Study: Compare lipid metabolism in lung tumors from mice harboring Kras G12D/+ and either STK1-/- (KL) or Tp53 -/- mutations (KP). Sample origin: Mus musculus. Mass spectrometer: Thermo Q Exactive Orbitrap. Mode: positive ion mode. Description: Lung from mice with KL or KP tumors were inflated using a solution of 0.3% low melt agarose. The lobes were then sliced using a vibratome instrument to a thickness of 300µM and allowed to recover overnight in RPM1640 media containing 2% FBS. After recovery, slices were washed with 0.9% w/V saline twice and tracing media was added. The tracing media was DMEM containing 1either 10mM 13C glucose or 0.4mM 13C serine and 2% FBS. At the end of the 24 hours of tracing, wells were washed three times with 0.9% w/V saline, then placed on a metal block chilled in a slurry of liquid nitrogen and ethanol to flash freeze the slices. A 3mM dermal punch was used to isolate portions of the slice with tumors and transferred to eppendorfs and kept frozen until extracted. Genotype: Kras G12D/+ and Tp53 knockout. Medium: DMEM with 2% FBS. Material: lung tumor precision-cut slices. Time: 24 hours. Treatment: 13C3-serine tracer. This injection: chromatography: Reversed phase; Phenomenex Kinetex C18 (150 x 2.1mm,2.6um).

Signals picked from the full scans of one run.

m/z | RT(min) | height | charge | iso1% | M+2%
1578.184 | 12.26 | 2.5e6 | 1 | 96 | -
546.524 | 12.26 | 1.9e6 | 1 | 56 | -
759.629 | 12.26 | 1.5e6 | - | - | -
1418.057 | 12.26 | 1.2e6 | 1 | 100 | -
798.541 | 12.26 | 1.2e6 | 1 | 57 | -
605.550 | 12.26 | 8.3e5 | - | - | -
1442.058 | 12.27 | 4.8e6 | 1 | 90 | -
585.524 | 12.27 | 4.1e6 | - | - | -
1536.134 | 12.27 | 2.6e6 | - | - | -
1500.077 | 12.27 | 1.9e6 | 1 | 62 | -
753.552 | 12.28 | 1.7e6 | - | - | -
1492.128 | 12.28 | 1.7e6 | 1 | 109 | -
716.626 | 12.28 | 1.1e6 | - | - | -
780.554 | 12.28 | 1.1e6 | - | - | -
692.559 | 12.28 | 9.2e5 | - | - | -
601.519 | 12.28 | 6.4e5 | - | - | -
1476.076 | 12.29 | 4.5e6 | 1 | 98 | -
577.519 | 12.29 | 3.5e6 | 1 | 57 | -
1436.068 | 12.29 | 1.7e6 | 1 | 99 | 65
1502.096 | 12.29 | 1.2e6 | - | - | -
1420.072 | 12.29 | 9.2e5 | - | - | -
565.538 | 12.29 | 7.5e5 | - | - | -
1534.120 | 12.30 | 2.7e6 | - | - | -
586.527 | 12.30 | 1.4e6 | - | - | -
1466.056 | 12.30 | 1.0e6 | - | - | -
609.524 | 12.30 | 9.6e5 | - | - | -
1429.082 | 12.30 | 9.4e5 | - | - | -
704.524 | 12.30 | 7.3e5 | - | - | -
860.805 | 12.30 | 7.3e5 | - | - | -
1468.075 | 12.31 | 3.1e6 | 1 | 82 | -
704.578 | 12.31 | 1.1e6 | - | - | -
1508.163 | 12.31 | 3.3e6 | 1 | 96 | 49
1537.139 | 12.31 | 2.0e6 | - | - | -
778.564 | 12.31 | 1.6e6 | - | - | -
773.528 | 12.31 | 1.0e6 | - | - | -
1558.178 | 12.31 | 1.0e6 | - | - | -
521.456 | 12.32 | 1.6e6 | 1 | 42 | -
556.493 | 12.32 | 9.9e5 | - | - | -
691.546 | 12.32 | 6.4e5 | - | - | -
708.544 | 12.32 | 5.4e5 | - | - | -
1467.118 | 12.32 | 5.2e5 | - | - | -
688.527 | 12.33 | 3.1e6 | 1 | 31 | -
1561.141 | 12.33 | 1.2e6 | - | - | -
1503.096 | 12.33 | 8.1e5 | - | - | -
934.822 | 12.33 | 7.6e5 | - | - | -
606.553 | 12.33 | 6.3e5 | - | - | -
995.788 | 12.33 | 4.9e5 | - | - | -
730.574 | 12.34 | 3.7e6 | 1 | 57 | -
812.543 | 12.34 | 1.6e6 | - | - | -
736.630 | 12.34 | 1.6e6 | - | - | -
611.540 | 12.34 | 1.0e6 | - | - | -
738.661 | 12.34 | 7.5e5 | - | - | -
862.624 | 12.34 | 6.6e5 | - | - | -
814.690 | 12.34 | 5.7e5 | - | - | -
788.675 | 12.35 | 2.1e6 | 1 | 57 | -
1563.208 | 12.35 | 1.8e6 | 1 | 83 | 64
1505.130 | 12.35 | 1.8e6 | - | - | -
1483.150 | 12.35 | 9.7e5 | - | - | -
1586.150 | 12.35 | 9.2e5 | 1 | 103 | -
819.592 | 12.35 | 9.0e5 | - | - | -
1558.119 | 12.35 | 8.0e5 | 1 | 124 | -
1473.104 | 12.35 | 7.8e5 | - | - | -
808.739 | 12.35 | 7.2e5 | - | - | -
1501.139 | 12.35 | 5.7e5 | - | - | -
798.600 | 12.36 | 4.7e6 | 1 | 52 | 25
732.590 | 12.36 | 4.6e6 | 1 | 51 | -
802.625 | 12.36 | 2.1e6 | - | - | -
1514.143 | 12.36 | 1.7e6 | 1 | 68 | -
817.610 | 12.36 | 1.0e6 | - | - | -
704.559 | 12.36 | 1.0e6 | - | - | -
1628.202 | 12.36 | 9.7e5 | - | - | -
840.574 | 12.36 | 9.7e5 | - | - | -
821.741 | 12.36 | 9.5e5 | - | - | -
994.785 | 12.36 | 7.4e5 | - | - | -
933.868 | 12.36 | 6.5e5 | - | - | -
808.774 | 12.36 | 6.0e5 | - | - | -
531.462 | 12.36 | 5.8e5 | - | - | -
1568.161 | 12.37 | 2.8e6 | 1 | 88 | -
1560.136 | 12.37 | 1.8e6 | - | - | -
856.582 | 12.37 | 1.4e6 | 1 | 69 | -
804.591 | 12.37 | 1.3e6 | 1 | 56 | -
764.559 | 12.37 | 9.6e5 | 1 | 65 | -
1669.197 | 12.37 | 9.6e5 | - | - | -
1626.147 | 12.37 | 7.8e5 | 1 | 117 | 99
577.425 | 12.37 | 6.4e5 | - | - | -
1034.910 | 12.37 | 5.7e5 | - | - | -
1552.127 | 12.38 | 3.0e6 | 1 | 85 | -
1580.198 | 12.38 | 2.5e6 | 1 | 101 | 47
1504.127 | 12.38 | 2.0e6 | - | - | -
1544.103 | 12.38 | 1.8e6 | 1 | 86 | 52
814.534 | 12.38 | 1.8e6 | - | - | -
1604.200 | 12.38 | 1.7e6 | 1 | 112 | 71
1516.074 | 12.38 | 1.6e6 | 1 | 70 | -
1538.147 | 12.38 | 1.6e6 | 1 | 84 | 42
690.543 | 12.38 | 1.5e6 | - | - | -
1542.090 | 12.38 | 1.3e6 | 1 | 70 | -
818.589 | 12.38 | 1.0e6 | - | - | -
1498.113 | 12.38 | 9.6e5 | - | - | -
680.525 | 12.38 | 8.1e5 | - | - | -
1510.080 | 12.38 | 7.6e5 | - | - | -
1537.190 | 12.38 | 6.8e5 | - | - | -
1592.161 | 12.38 | 5.8e5 | - | - | -
757.593 | 12.38 | 5.4e5 | - | - | -
1644.193 | 12.38 | 3.6e6 | 1 | 91 | 69
1518.088 | 12.38 | 2.5e6 | 1 | 70 | 70
1584.098 | 12.38 | 1.8e6 | 1 | 96 | 62
630.509 | 12.38 | 1.8e6 | 1 | 50 | -
1562.151 | 12.38 | 1.7e6 | 1 | 81 | -
1526.113 | 12.38 | 1.1e6 | 1 | 104 | -
1506.138 | 12.38 | 8.3e5 | - | - | -
773.614 | 12.38 | 7.7e5 | - | - | -
910.821 | 12.38 | 7.6e5 | - | - | -
1488.090 | 12.38 | 7.5e5 | - | - | -
1577.170 | 12.38 | 5.6e5 | - | - | -
534.524 | 12.39 | 2.8e6 | 1 | 30 | -
800.559 | 12.39 | 2.4e6 | 1 | 35 | -
552.535 | 12.39 | 1.8e6 | 1 | 43 | -
1613.225 | 12.39 | 1.0e6 | 1 | 105 | -
827.654 | 12.39 | 8.3e5 | - | - | -
838.690 | 12.39 | 6.8e5 | - | - | -
833.586 | 12.40 | 3.2e6 | - | - | -
651.534 | 12.40 | 1.8e6 | 1 | 41 | -
782.607 | 12.40 | 1.8e6 | - | - | -
1529.128 | 12.40 | 1.7e6 | - | - | -
844.605 | 12.40 | 1.5e6 | - | - | -
1589.223 | 12.40 | 1.2e6 | 1 | 102 | -
910.632 | 12.40 | 6.2e5 | - | - | -
1602.144 | 12.41 | 3.7e6 | 1 | 125 | 56
1311.851 | 12.41 | 1.0e6 | 1 | 123 | -
603.440 | 12.41 | 4.9e5 | - | - | -
1558.176 | 12.42 | 3.7e6 | 1 | 77 | 43
1517.133 | 12.42 | 1.5e6 | - | - | -
1354.892 | 12.42 | 7.1e5 | - | - | -
713.551 | 12.42 | 6.7e5 | - | - | -
1560.096 | 12.43 | 4.0e6 | 1 | 83 | 59
1337.867 | 12.43 | 2.9e6 | - | - | -
1502.115 | 12.43 | 1.8e6 | - | - | -
1492.074 | 12.43 | 1.6e6 | 1 | 128 | -
1521.107 | 12.43 | 1.4e6 | - | - | -
1576.208 | 12.43 | 1.1e6 | - | - | -
822.627 | 12.43 | 9.2e5 | - | - | -
1595.247 | 12.43 | 8.0e5 | - | - | -
1619.247 | 12.43 | 7.8e5 | - | - | -
1478.153 | 12.44 | 4.2e6 | 1 | 107 | -
1494.087 | 12.44 | 3.1e6 | 1 | 92 | -
1534.178 | 12.44 | 2.5e6 | 1 | 126 | 53
806.606 | 12.44 | 9.8e5 | - | - | -
824.555 | 12.44 | 6.2e5 | - | - | -
780.590 | 12.45 | 5.0e6 | 1 | 49 | -
1548.135 | 12.45 | 9.0e5 | - | - | -
848.555 | 12.45 | 5.2e5 | - | - | -
860.616 | 12.45 | 3.1e6 | 1 | 63 | -
1466.153 | 12.45 | 2.5e6 | 1 | 58 | 39
1503.119 | 12.45 | 1.7e6 | - | - | -
606.509 | 12.45 | 1.3e6 | - | - | -
1577.207 | 12.45 | 1.3e6 | - | - | -
1490.105 | 12.45 | 1.2e6 | - | - | -
818.589 | 12.45 | 1.1e6 | - | - | -
806.650 | 12.45 | 8.8e5 | - | - | -
1527.220 | 12.45 | 7.4e5 | - | - | -
790.535 | 12.46 | 4.1e6 | 1 | 54 | -
1452.137 | 12.46 | 3.8e6 | 1 | 98 | -
1338.870 | 12.46 | 2.8e6 | 1 | 53 | -
818.569 | 12.46 | 1.8e6 | - | - | -
830.007 | 12.46 | 1.2e6 | 1 | 83 | -
767.606 | 12.46 | 1.1e6 | - | - | -
1506.091 | 12.46 | 8.8e5 | - | - | -
535.378 | 12.46 | 6.3e5 | - | - | -
1530.139 | 12.47 | 3.3e6 | 1 | 139 | 88
678.533 | 12.47 | 2.0e6 | - | - | -
756.590 | 12.47 | 1.7e6 | 1 | 36 | -
1444.072 | 12.47 | 1.4e6 | 1 | 94 | -
1524.135 | 12.47 | 1.0e6 | 1 | 74 | -
743.541 | 12.47 | 9.8e5 | - | - | -
1508.101 | 12.47 | 8.6e5 | - | - | -
814.773 | 12.47 | 8.4e5 | - | - | -
603.535 | 12.48 | 3.8e6 | 1 | 45 | -
886.632 | 12.48 | 2.6e6 | 1 | 76 | 23
1480.164 | 12.48 | 2.4e6 | - | - | -
1489.102 | 12.48 | 2.3e6 | - | - | -
512.197 | 12.48 | 2.0e6 | - | - | -
903.037 | 12.48 | 1.5e6 | 2 | 97 | -
1482.091 | 12.48 | 9.1e5 | 1 | 80 | -
1456.112 | 12.48 | 6.3e5 | - | - | -
791.614 | 12.48 | 5.4e5 | - | - | -
645.487 | 12.48 | 5.4e5 | - | - | -
1445.116 | 12.49 | 7.8e5 | - | - | -
1421.077 | 12.49 | 7.2e5 | - | - | -
582.509 | 12.50 | 4.1e6 | 1 | 54 | -
840.647 | 12.50 | 8.9e5 | - | - | -
603.511 | 12.50 | 7.1e5 | - | - | -
840.574 | 12.50 | 5.6e5 | - | - | -
1529.229 | 12.51 | 6.2e5 | - | - | -
831.635 | 12.51 | 5.5e5 | - | - | -
714.544 | 12.52 | 2.0e6 | 1 | 47 | -
1498.203 | 12.52 | 1.3e6 | - | - | -
1561.194 | 12.52 | 1.1e6 | - | - | -
1493.172 | 12.52 | 9.9e5 | - | - | -
603.498 | 12.52 | 5.3e5 | - | - | -
547.472 | 12.52 | 3.6e6 | 1 | 47 | -
537.535 | 12.52 | 3.2e6 | 1 | 38 | -
1489.140 | 12.52 | 3.1e6 | - | - | -
1533.200 | 12.52 | 2.5e6 | - | - | -
1565.224 | 12.52 | 1.5e6 | 1 | 69 | -
1293.878 | 12.52 | 1.0e6 | 1 | 81 | -
845.608 | 12.52 | 8.9e5 | - | - | -
535.508 | 12.52 | 5.4e5 | - | - | -
1513.187 | 12.52 | 4.8e5 | - | - | -
764.559 | 12.53 | 2.6e6 | 1 | 54 | -
731.691 | 12.53 | 2.5e6 | 1 | 63 | -
1554.186 | 12.53 | 1.5e6 | - | - | -
1564.122 | 12.53 | 7.9e5 | - | - | -
844.586 | 12.53 | 6.0e5 | - | - | -
742.574 | 12.54 | 5.2e6 | 1 | 44 | -
656.525 | 12.54 | 4.8e6 | 1 | 42 | 12
782.606 | 12.54 | 3.9e6 | 1 | 49 | 15
778.626 | 12.54 | 3.3e6 | - | - | -
1454.148 | 12.54 | 2.6e6 | 1 | 97 | 43
1499.214 | 12.54 | 2.1e6 | 1 | 80 | 42
1497.199 | 12.54 | 2.0e6 | - | - | -
771.636 | 12.54 | 1.7e6 | 1 | 60 | -
1494.183 | 12.54 | 1.3e6 | 1 | 76 | 81
891.820 | 12.54 | 7.1e5 | - | - | -
764.522 | 12.54 | 6.4e5 | - | - | -
616.567 | 12.54 | 5.1e5 | - | - | -
678.544 | 12.55 | 4.3e6 | 1 | 57 | -
1532.194 | 12.55 | 4.0e6 | - | - | -
1492.167 | 12.55 | 1.3e6 | - | - | -
858.598 | 12.55 | 8.5e5 | - | - | -
815.553 | 12.55 | 6.6e5 | - | - | -
1485.107 | 12.55 | 5.7e5 | - | - | -
749.483 | 12.56 | 6.7e5 | - | - | -
826.676 | 12.57 | 3.0e6 | 1 | 51 | 20
1555.191 | 12.57 | 1.5e6 | - | - | -
894.755 | 12.57 | 9.1e5 | 1 | 82 | -
653.550 | 12.57 | 8.4e5 | - | - | -
838.691 | 12.57 | 7.8e5 | - | - | -
984.895 | 12.57 | 6.6e5 | - | - | -
816.552 | 12.57 | 5.5e5 | - | - | -
684.203 | 12.58 | 4.6e6 | 1 | 52 | 42
1464.173 | 12.58 | 3.7e6 | 1 | 69 | 45
1481.170 | 12.58 | 2.5e6 | 1 | 64 | -
1462.160 | 12.58 | 2.2e6 | 1 | 75 | -
1446.087 | 12.58 | 2.2e6 | 1 | 90 | 55
758.606 | 12.58 | 2.0e6 | 1 | 47 | -
1490.144 | 12.58 | 1.9e6 | - | - | -
1497.108 | 12.58 | 1.7e6 | - | - | -
1512.138 | 12.58 | 1.6e6 | 1 | 106 | -
970.719 | 12.58 | 1.6e6 | 1 | 56 | -
1420.111 | 12.58 | 1.4e6 | 1 | 106 | -
828.641 | 12.58 | 1.3e6 | - | - | -
717.563 | 12.58 | 8.4e5 | - | - | -
1434.091 | 12.58 | 8.2e5 | - | - | -
809.778 | 12.58 | 7.8e5 | - | - | -
935.826 | 12.58 | 6.7e5 | - | - | -
1514.192 | 12.58 | 6.5e5 | 1 | 67 | -
1523.216 | 12.58 | 6.0e5 | 1 | 137 | -
1590.226 | 12.58 | 5.5e5 | 1 | 142 | -
1378.064 | 12.58 | 5.3e5 | - | - | -
730.540 | 12.59 | 4.5e6 | 1 | 53 | -
1470.088 | 12.59 | 3.7e6 | 1 | 95 | 68
1422.125 | 12.59 | 2.7e6 | 1 | 84 | 46
1476.137 | 12.59 | 1.2e6 | 1 | 80 | -
813.769 | 12.59 | 1.1e6 | - | - | -
803.578 | 12.59 | 6.8e5 | - | - | -
575.503 | 12.59 | 6.6e5 | - | - | -
1472.143 | 12.59 | 6.2e5 | - | - | -
1581.204 | 12.59 | 5.8e5 | - | - | -
1615.241 | 12.59 | 5.7e5 | 1 | 106 | -
851.631 | 12.59 | 5.4e5 | - | - | -
754.537 | 12.59 | 4.8e5 | - | - | -
1006.880 | 12.59 | 4.7e5 | - | - | -
561.524 | 12.59 | 4.8e6 | 1 | 44 | -
1446.131 | 12.59 | 1.5e6 | 1 | 103 | -
863.685 | 12.59 | 1.4e6 | 1 | 64 | -
1426.063 | 12.59 | 1.4e6 | 1 | 78 | 87
1436.104 | 12.59 | 1.4e6 | 1 | 69 | 42
870.622 | 12.59 | 1.2e6 | - | - | -
551.503 | 12.59 | 1.2e6 | - | - | -
932.865 | 12.59 | 9.7e5 | - | - | -
893.827 | 12.59 | 9.3e5 | - | - | -
797.652 | 12.60 | 5.5e6 | 1 | 55 | 18
1496.103 | 12.60 | 2.3e6 | - | - | -
694.598 | 12.60 | 1.2e6 | - | - | -
890.817 | 12.60 | 1.2e6 | - | - | -
597.487 | 12.60 | 9.6e5 | - | - | -
1435.095 | 12.60 | 8.4e5 | - | - | -
616.502 | 12.60 | 7.3e5 | - | - | -
1497.149 | 12.60 | 6.7e5 | - | - | -
1454.095 | 12.61 | 4.8e6 | 1 | 101 | 61
575.540 | 12.61 | 4.5e6 | 1 | 35 | -
808.775 | 12.61 | 1.4e6 | - | - | -
684.533 | 12.61 | 1.1e6 | - | - | -
788.543 | 12.61 | 8.9e5 | - | - | -
660.541 | 12.61 | 8.7e5 | 1 | 62 | -
1009.895 | 12.61 | 7.3e5 | - | - | -
1313.868 | 12.61 | 6.3e5 | 1 | 106 | -
676.587 | 12.61 | 5.7e5 | - | - | -
816.588 | 12.61 | 5.2e5 | - | - | -
540.503 | 12.62 | 5.5e6 | 1 | 39 | -
755.567 | 12.62 | 2.9e6 | - | - | -
750.618 | 12.62 | 7.6e5 | - | - | -
881.827 | 12.62 | 6.6e5 | - | - | -
1539.201 | 12.62 | 6.0e5 | - | - | -
851.710 | 12.62 | 5.5e5 | - | - | -
1448.141 | 12.63 | 1.8e6 | 1 | 76 | -
615.498 | 12.63 | 1.4e6 | - | - | -
1490.189 | 12.63 | 1.1e6 | 1 | 103 | -
748.640 | 12.63 | 8.7e5 | - | - | -
933.867 | 12.63 | 6.9e5 | - | - | -
1470.128 | 12.63 | 6.3e5 | - | - | -
839.695 | 12.63 | 6.0e5 | - | - | -
554.551 | 12.63 | 5.6e5 | - | - | -
808.702 | 12.63 | 5.2e5 | - | - | -
570.509 | 12.63 | 5.2e5 | - | - | -
1035.914 | 12.63 | 5.0e5 | - | - | -
804.590 | 12.63 | 4.7e5 | - | - | -
1407.096 | 12.64 | 2.8e6 | 1 | 59 | 27
1473.106 | 12.64 | 1.7e6 | 1 | 78 | -
598.541 | 12.64 | 9.2e5 | - | - | -
1468.195 | 12.64 | 6.7e5 | - | - | -
738.624 | 12.65 | 8.9e5 | 1 | 72 | -
1499.162 | 12.65 | 8.8e5 | 1 | 70 | -
808.621 | 12.65 | 7.7e5 | - | - | -
1175.814 | 12.65 | 7.2e5 | 1 | 82 | -
756.634 | 12.65 | 4.9e6 | 1 | 48 | 21
689.514 | 12.65 | 1.2e6 | 1 | 45 | -
607.391 | 12.65 | 1.1e6 | 1 | 57 | -
686.439 | 12.65 | 1.1e6 | - | - | -
1478.095 | 12.66 | 2.4e6 | 1 | 72 | -
848.616 | 12.66 | 1.6e6 | 1 | 71 | -
591.498 | 12.66 | 1.2e6 | 1 | 48 | -
1108.772 | 12.66 | 1.2e6 | 1 | 65 | -
722.501 | 12.66 | 1.1e6 | - | - | -
1450.153 | 12.66 | 9.6e5 | 1 | 70 | -
629.550 | 12.66 | 9.2e5 | - | - | -
912.835 | 12.66 | 9.0e5 | 1 | 73 | -
990.745 | 12.66 | 6.4e5 | - | - | -
1364.991 | 12.66 | 6.3e5 | 1 | 83 | -
764.522 | 12.66 | 5.6e5 | - | - | -
1342.927 | 12.67 | 4.5e6 | 1 | 110 | 57
573.487 | 12.67 | 4.3e6 | 1 | 43 | -
563.540 | 12.67 | 2.3e6 | 1 | 38 | -
806.569 | 12.67 | 2.2e6 | - | - | -
808.739 | 12.67 | 1.5e6 | - | - | -
802.622 | 12.67 | 1.3e6 | - | - | -
835.668 | 12.67 | 1.3e6 | 1 | 62 | -
1624.226 | 12.67 | 1.1e6 | 1 | 73 | -
846.637 | 12.67 | 1.1e6 | - | - | -
1608.229 | 12.67 | 9.4e5 | 1 | 109 | -
1588.168 | 12.67 | 9.2e5 | 1 | 82 | -
1325.901 | 12.67 | 9.2e5 | 1 | 100 | -
1430.093 | 12.67 | 7.4e5 | 1 | 79 | 95
912.647 | 12.67 | 6.6e5 | - | - | -
1325.867 | 12.67 | 5.5e5 | 1 | 98 | -
855.811 | 12.67 | 5.3e5 | - | - | -
1541.213 | 12.67 | 5.1e5 | - | - | -
685.435 | 12.68 | 1.6e6 | - | - | -
1339.882 | 12.68 | 1.2e6 | 1 | 55 | -
1546.121 | 12.68 | 1.1e6 | 1 | 73 | -
1552.111 | 12.68 | 9.5e5 | 1 | 91 | 64
781.619 | 12.68 | 9.1e5 | - | - | -
1542.223 | 12.68 | 8.1e5 | 1 | 81 | -
789.547 | 12.68 | 7.1e5 | - | - | -
1524.130 | 12.68 | 6.9e5 | 1 | 82 | -
635.540 | 12.68 | 6.4e5 | - | - | -
964.781 | 12.68 | 5.8e5 | - | - | -
947.789 | 12.69 | 2.5e6 | - | - | -
798.540 | 12.69 | 2.2e6 | 1 | 50 | -
1583.220 | 12.69 | 1.2e6 | - | - | -
1228.997 | 12.69 | 1.1e6 | 1 | 59 | -
624.236 | 12.69 | 1.1e6 | 1 | 48 | -
783.609 | 12.69 | 8.5e5 | - | - | -
1542.962 | 12.69 | 7.3e5 | - | - | -
1544.108 | 12.69 | 6.9e5 | - | - | -
767.631 | 12.69 | 5.5e5 | - | - | -
730.564 | 12.70 | 3.8e6 | - | - | -
1581.204 | 12.70 | 7.7e5 | - | - | -
1459.125 | 12.70 | 6.5e5 | - | - | -
1035.914 | 12.70 | 5.9e5 | - | - | -
1511.125 | 12.70 | 5.3e5 | - | - | -
1508.199 | 12.71 | 2.9e6 | 1 | 86 | 55
796.580 | 12.71 | 1.9e6 | - | - | -
1465.140 | 12.71 | 1.6e6 | 1 | 100 | 63
807.573 | 12.71 | 1.3e6 | - | - | -
1136.796 | 12.71 | 8.4e5 | - | - | -
773.700 | 12.71 | 8.0e5 | - | - | -
1484.189 | 12.71 | 4.5e5 | - | - | -
665.514 | 12.72 | 3.5e6 | 1 | 52 | -
1574.210 | 12.72 | 3.1e6 | - | - | -
1538.152 | 12.72 | 1.8e6 | 1 | 127 | -
1548.192 | 12.72 | 1.2e6 | 1 | 143 | -
1607.219 | 12.72 | 9.1e5 | - | - | -
871.625 | 12.72 | 8.5e5 | - | - | -
1521.231 | 12.72 | 6.4e5 | - | - | -
1528.111 | 12.72 | 1.9e6 | 1 | 104 | -
647.503 | 12.72 | 1.1e6 | - | - | -
1564.166 | 12.72 | 1.1e6 | 1 | 112 | 94
687.495 | 12.72 | 9.9e5 | - | - | -
823.668 | 12.72 | 8.2e5 | - | - | -
